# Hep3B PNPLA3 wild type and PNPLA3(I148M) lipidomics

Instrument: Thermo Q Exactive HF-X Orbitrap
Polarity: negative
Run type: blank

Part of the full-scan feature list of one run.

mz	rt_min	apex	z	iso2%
1025.8482	12.99	5.4e4	1	-
362.9432	12.99	5.4e4	-	-
1024.8883	13.00	1.4e5	1	-
1093.8371	13.00	6.7e4	1	-
1007.8979	13.02	3.9e5	1	30
997.8688	13.02	1.1e5	1	47
1075.8851	13.03	3.7e5	1	23
1121.8750	13.05	1.2e5	1	42
214.3471	13.27	4.8e4	-	-
214.3510	13.39	4.3e4	-	-
214.3540	13.75	5.1e4	-	-
1316.2969	13.93	4.0e4	1	-
214.3577	14.11	4.7e4	-	-
1123.8845	14.12	4.3e4	-	-
799.5673	14.18	9.8e4	1	25
753.5773	14.20	2.0e5	1	15
685.5895	14.21	9.8e4	1	-
702.5829	14.21	5.6e4	1	-
206.9723	14.54	6.4e4	-	-
677.5455	14.59	1.4e6	1	11
609.5579	14.59	7.7e5	-	-
228.9056	14.59	6.1e5	-	-
229.9054	14.59	7.8e4	-	-
203.0598	14.59	7.5e4	-	-
600.5325	14.59	7.1e4	-	-
723.5358	14.60	2.9e5	1	22
626.5483	14.62	2.1e5	1	-
599.5295	14.63	1.6e5	-	-
601.5266	14.63	5.9e4	-	-
610.5613	14.65	3.3e5	1	-
214.3640	14.72	5.1e4	-	-
297.0593	14.78	4.2e4	-	-
304.9141	14.83	9.8e4	-	-
362.8757	15.27	5.2e4	-	-
214.3687	15.33	4.5e4	-	-
715.6133	15.46	5.0e4	-	-
1464.3348	15.57	4.8e4	1	63
296.8932	15.64	5.7e4	-	-
214.3713	15.70	6.2e4	-	-
781.6083	15.72	1.2e6	1	15
827.5984	15.72	5.5e5	1	24
731.6165	15.72	1.7e5	1	-
713.6209	15.73	6.7e5	1	13
703.5917	15.73	1.5e5	1	33
693.6524	15.75	9.8e4	1	-
761.6395	15.76	1.5e5	1	-
807.6296	15.76	6.0e4	1	-
1051.8278	15.84	8.7e4	1	-
983.8410	15.84	6.1e4	1	-
367.2645	15.91	3.9e4	-	-
805.5611	15.94	9.0e4	1	-
691.5672	15.94	6.1e4	1	-
248.9726	16.02	9.9e4	-	-
226.9111	16.02	4.0e4	-	-
372.9017	16.13	4.1e4	-	-
705.5769	16.14	7.5e5	1	12
637.5893	16.14	4.8e5	1	13
751.5671	16.14	1.5e5	1	-
654.5795	16.14	9.0e4	1	-
627.5610	16.14	8.6e4	1	39
1539.3499	16.17	4.9e4	1	-
248.9726	16.19	1.3e5	-	-
214.3773	16.37	5.6e4	-	-
1051.8276	16.43	1.4e5	1	27
1097.8124	16.43	5.6e4	1	44
983.8398	16.44	1.4e5	1	22
1000.8310	16.44	4.5e4	-	-
1614.3711	16.65	4.0e4	-	-
1079.8589	16.77	7.2e5	1	29
1011.8718	16.77	7.0e5	1	25
1125.8488	16.77	2.8e5	1	33
1029.8674	16.77	1.6e5	1	-
1001.8427	16.77	1.3e5	1	58
1105.8800	16.78	4.9e4	-	-
1008.8977	16.78	4.6e4	-	-
991.9036	16.80	9.8e4	1	-
1059.8902	16.81	9.3e4	1	-
214.3818	16.83	6.5e4	-	-
260.9163	16.83	5.2e4	-	-
248.9726	16.90	1.3e5	-	-
809.6397	16.90	1.3e5	1	-
741.6529	16.92	8.8e4	-	-
855.6296	16.92	5.1e4	1	-
226.9655	16.93	1.2e5	-	-
496.4821	16.93	7.7e4	-	-
764.6090	17.02	4.4e4	-	-
816.5656	17.17	3.9e4	-	-
248.9726	17.24	1.2e5	-	-
1011.8717	17.35	1.2e6	1	24
1079.8590	17.35	1.1e6	1	28
1125.8488	17.35	4.3e5	1	33
1028.8650	17.35	4.2e5	1	19
1001.8429	17.35	2.4e5	1	63
510.4974	17.35	9.1e4	-	-
624.8689	17.35	5.8e4	-	-
242.9434	17.36	4.2e5	1	-
991.9029	17.36	1.4e5	1	31
1059.8907	17.36	1.3e5	1	23
242.9946	17.36	6.0e4	-	-
1105.8803	17.36	5.3e4	1	-
